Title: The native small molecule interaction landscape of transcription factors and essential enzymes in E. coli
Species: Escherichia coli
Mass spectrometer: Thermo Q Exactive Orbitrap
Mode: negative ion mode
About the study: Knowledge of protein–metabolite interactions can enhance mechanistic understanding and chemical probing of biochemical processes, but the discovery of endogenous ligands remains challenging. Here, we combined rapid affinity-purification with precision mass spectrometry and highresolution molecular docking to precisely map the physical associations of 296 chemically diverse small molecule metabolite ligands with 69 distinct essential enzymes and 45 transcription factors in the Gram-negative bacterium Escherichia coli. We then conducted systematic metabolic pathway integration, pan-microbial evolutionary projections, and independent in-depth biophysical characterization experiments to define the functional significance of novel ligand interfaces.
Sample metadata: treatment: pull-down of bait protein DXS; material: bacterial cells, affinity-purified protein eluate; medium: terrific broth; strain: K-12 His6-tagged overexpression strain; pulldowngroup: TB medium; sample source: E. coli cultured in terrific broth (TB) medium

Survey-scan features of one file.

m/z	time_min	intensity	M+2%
452.232	7.26	1.3e5	-
445.258	7.26	1.3e5	-
349.130	7.26	1.3e5	-
466.247	7.26	1.1e5	-
482.188	7.26	8.2e4	-
259.819	7.26	6.2e4	-
173.099	7.26	6.2e4	-
343.230	7.26	5.5e4	-
397.077	7.26	5.4e4	-
110.023	7.26	4.7e4	-
311.259	7.26	4.4e4	-
225.149	7.26	3.5e4	-
199.133	7.28	1.6e5	-
673.419	7.28	1.4e5	-
409.259	7.28	1.1e5	-
275.169	7.28	1.0e5	-
405.065	7.28	8.1e4	-
291.199	7.28	5.6e4	-
260.818	7.28	4.6e4	-
149.951	7.28	4.3e4	-
225.795	7.28	4.2e4	-
151.987	7.28	3.0e4	-
162.055	7.30	5.0e4	-
563.298	7.30	4.5e4	-
359.207	7.30	4.2e4	-
137.891	7.32	1.5e5	-
453.285	7.32	1.5e5	-
294.830	7.32	1.4e5	-
412.176	7.32	8.6e4	-
214.858	7.32	7.9e4	-
192.910	7.32	6.9e4	-
607.325	7.32	5.3e4	-
229.127	7.32	4.0e4	-
401.218	7.32	3.9e4	-
397.332	7.34	1.6e5	-
323.169	7.34	1.3e5	-
316.779	7.34	6.9e4	-
262.818	7.34	6.0e4	-
383.207	7.34	4.0e4	-
165.055	7.34	3.9e4	-
